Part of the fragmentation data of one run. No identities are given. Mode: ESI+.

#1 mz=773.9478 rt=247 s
208.0644 21
337.2508 23
338.2547 7
462.2651 100
463.2691 32
464.2668 9
480.2767 16
481.2800 5
498.2867 25
499.2890 7
500.2886 2
516.2971 44
517.3008 13
518.2994 4

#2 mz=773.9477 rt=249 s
208.0648 22
337.2512 24
338.2544 6
462.2661 100
463.2690 30
464.2686 9
480.2756 16
481.2805 5
498.2878 24
499.2902 7
500.2904 2
516.2971 42
517.3010 12
518.3000 4

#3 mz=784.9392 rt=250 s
208.0651 22
337.2513 23
338.2522 6
413.2650 11
431.2733 8
462.2661 88
463.2690 31
464.2672 8
480.2774 16
498.2887 18
499.2899 6
502.2623 11
516.2974 33
517.3028 9
520.2676 20
538.2795 100
539.2860 31
540.2812 10

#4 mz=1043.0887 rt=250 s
462.2678 40
463.2708 12
464.2614 4
480.2772 13
481.2795 5
498.2859 22
499.2914 8
516.2974 76
517.3027 20
518.3000 8
520.2679 7
532.3002 5
538.2795 100
539.2848 33
540.2786 12
1031.5962 22
1032.5948 13
1033.5953 7

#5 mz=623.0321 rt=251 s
289.9448 8
290.9282 5
331.9537 12
351.9595 10
353.9545 5
393.9693 23
395.9674 6
413.9771 16
415.9724 14
455.9862 20
457.9847 8
475.9952 25
477.9894 41
478.9790 5
540.0057 100
541.0069 13
558.0176 35
623.0312 95

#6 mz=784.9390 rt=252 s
208.0647 15
337.2506 23
413.2644 9
431.2743 8
462.2649 89
463.2670 28
464.2664 8
480.2767 13
498.2888 18
499.2921 5
502.2555 8
516.2986 35
517.3018 12
520.2684 14
521.2737 6
538.2803 100
539.2833 30
540.2815 8

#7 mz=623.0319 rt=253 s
289.9435 7
290.9257 5
331.9540 14
351.9594 10
353.9552 6
393.9698 23
395.9680 5
413.9781 16
415.9726 14
455.9872 21
457.9841 6
475.9941 24
477.9889 40
478.9844 6
540.0059 100
541.0084 11
558.0160 32
623.0319 89

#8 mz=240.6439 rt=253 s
105.0747 24
108.0146 16
119.0906 16
121.1048 13
126.0250 100
128.0156 10
133.1027 15
145.0989 14
147.1185 18
157.1108 18
159.1202 31
161.1372 12
173.1363 24
187.1457 13
197.1344 12
199.1400 9
208.0648 21
213.1637 10

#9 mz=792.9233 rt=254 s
208.0657 28
209.0694 6
337.2500 28
338.2557 10
462.2668 100
463.2688 33
464.2712 7
480.2734 13
498.2876 19
499.2817 5
500.2133 19
516.2908 19
517.2914 6
518.2239 11
536.2437 5
538.2781 16
539.2820 5
560.2584 11

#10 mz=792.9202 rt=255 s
126.0239 6
208.0667 33
337.2505 37
338.2578 10
462.1713 7
462.2653 100
463.2702 30
464.2614 13
480.2763 17
498.2839 18
499.2753 5
500.2147 18
501.2131 7
516.3013 26
518.2313 8
536.2279 5
538.2781 18
560.2593 10

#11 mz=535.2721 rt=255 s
148.0060 66
208.0657 83
213.1644 11
319.2408 12
337.2489 75
338.2537 20
395.2553 11
413.2629 40
431.2777 27
462.2678 100
463.2706 34
464.2686 12
484.2482 54
500.2124 42
501.2181 20
502.2582 38
518.2221 29
520.2626 20

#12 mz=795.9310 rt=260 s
208.0650 34
337.2499 36
338.2554 11
462.2661 100
463.2693 30
464.2706 13
480.2780 14
498.2841 15
500.2173 16
516.2975 26
517.2976 9
518.2218 9
520.2782 8
538.2814 55
539.2841 13
540.2990 6
560.2614 25
561.2722 7

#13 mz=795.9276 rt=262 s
208.0645 37
337.2509 29
462.2664 100
463.2699 35
464.2725 13
480.2751 12
498.2867 21
500.2146 12
502.2572 9
516.2936 21
517.2966 8
518.2352 8
520.2695 14
538.2785 61
539.2836 22
540.2775 8
560.2656 35
561.2626 10

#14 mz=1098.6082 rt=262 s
208.0696 17
337.2400 10
337.2584 10
407.2812 10
462.1647 11
462.2664 100
463.2728 35
480.2776 21
481.2637 9
498.2844 24
499.2867 13
516.2562 17
516.3005 28
517.2995 9
518.2989 10
520.3036 15
538.2775 12
560.2322 11

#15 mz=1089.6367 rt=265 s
208.0654 5
337.2530 8
462.2664 39
463.2682 13
480.2751 7
498.2854 10
502.2961 33
503.3002 12
516.2997 18
520.3079 100
521.3124 33
522.3096 10
538.3193 39
539.3218 13
556.3289 48
557.3365 15
574.3383 22
575.3463 6

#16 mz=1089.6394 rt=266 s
337.2551 10
462.2666 50
463.2679 16
480.2809 9
498.2858 13
502.2997 36
503.2984 17
516.3007 25
517.2921 6
520.3072 100
521.3140 33
522.3178 12
538.3182 44
539.3170 9
556.3283 46
557.3371 17
574.3367 20
596.3230 9

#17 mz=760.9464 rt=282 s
148.0052 7
201.1687 4
208.0673 3
337.2495 6
462.2649 10
464.2834 100
465.2846 30
466.2779 9
482.2939 11
483.3022 5
486.2684 32
487.2575 10
488.2603 4
504.2763 31
505.2718 9
522.2855 67
523.2867 18
524.2760 5

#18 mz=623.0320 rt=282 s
287.9490 5
289.9428 7
291.9422 5
331.9542 14
333.9495 5
351.9575 8
393.9699 23
395.9644 4
413.9766 17
415.9725 12
455.9877 18
457.9828 6
475.9938 25
477.9896 43
540.0057 100
541.0125 11
558.0180 33
623.0299 94

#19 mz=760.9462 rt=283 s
201.1600 5
339.2583 5
462.2628 14
464.2165 10
464.2780 100
465.2833 32
466.2736 7
482.2907 21
483.3014 16
486.2630 33
487.2713 9
500.3056 6
504.2768 21
505.2742 9
522.1888 5
522.2880 51
523.2821 18
524.2806 6

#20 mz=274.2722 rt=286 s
97.0366 6
106.0937 9
121.0876 9
121.1058 7
128.0486 6
133.1158 7
147.0831 5
167.1489 8
173.1029 5
175.1200 6
191.0977 6
195.1490 9
196.1450 7
239.0152 5
255.1616 6
256.2681 25
274.2704 100

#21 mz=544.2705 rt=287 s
126.0245 5
163.1466 3
171.1126 3
175.1535 2
208.0564 8
229.1306 3
236.0859 2
253.1972 2
267.2002 2
271.1953 2
462.2754 3
489.3120 2
508.2598 2
518.2030 2
526.2617 3
542.1775 2
542.2502 5
544.2669 100

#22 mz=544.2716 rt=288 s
123.1251 5
126.0186 5
144.0954 3
148.0030 4
175.1444 4
185.1343 3
201.1645 4
208.0664 9
237.1018 3
339.2718 4
396.2551 3
413.2655 4
431.2559 6
464.2855 3
541.3146 9
542.2569 9
542.3043 10
544.2668 100

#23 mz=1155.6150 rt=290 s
355.2594 5
373.2736 5
374.2752 2
391.2832 3
392.2927 2
413.2621 6
431.2712 7
432.2709 2
584.3445 3
589.2957 100
590.3011 38
591.3054 11
622.0202 5

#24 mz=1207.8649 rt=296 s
337.2512 4
355.2614 38
356.2636 10
373.2719 100
374.2745 27
375.2799 4
391.2826 5
781.5587 3
799.5729 8
800.5801 4
817.5832 19
818.5887 8
819.5892 3

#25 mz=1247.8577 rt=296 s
373.2726 5
431.2744 100
432.2786 28
433.2787 4
817.5883 2
818.5903 3
839.5652 35
840.5700 19
841.5735 5

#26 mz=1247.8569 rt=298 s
355.2636 4
373.2749 7
374.2766 4
431.2748 100
432.2799 27
433.2784 4
449.2823 2
817.5817 4
818.5695 3
839.5682 31
840.5765 17
841.5448 4
841.5775 4

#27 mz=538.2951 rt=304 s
147.1181 9
148.0061 38
199.1506 8
201.1622 8
230.0484 10
245.0788 14
253.1944 10
317.1374 100
318.1382 19
395.2748 8
413.2601 20
439.3172 16
441.3219 10
484.2529 27
502.2606 25
502.3029 8
503.2646 8
520.2742 8

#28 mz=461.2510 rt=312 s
149.0266 7
177.0462 3
201.1668 5
237.1252 2
239.1605 16
240.1676 4
245.0778 100
246.0489 3
246.0817 10
339.2582 3
428.3275 2

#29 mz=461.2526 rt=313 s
149.0264 5
177.0473 7
178.0609 3
181.0441 3
181.0925 3
182.1538 3
184.0811 4
199.1544 3
201.1558 3
223.1013 3
237.1169 4
237.1503 7
239.1467 14
239.1677 20
240.1593 6
245.0779 100
246.0832 7
265.0776 3

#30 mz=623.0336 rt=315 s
289.9399 8
290.9276 5
331.9537 13
351.9594 11
352.9467 7
393.9699 22
395.9644 6
413.9743 12
415.9666 12
455.9828 21
457.9858 8
475.9948 22
477.9856 36
478.9872 5
540.0061 100
541.0076 14
558.0171 32
623.0328 98

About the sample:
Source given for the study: animalia
Instrument: maXis
Preparation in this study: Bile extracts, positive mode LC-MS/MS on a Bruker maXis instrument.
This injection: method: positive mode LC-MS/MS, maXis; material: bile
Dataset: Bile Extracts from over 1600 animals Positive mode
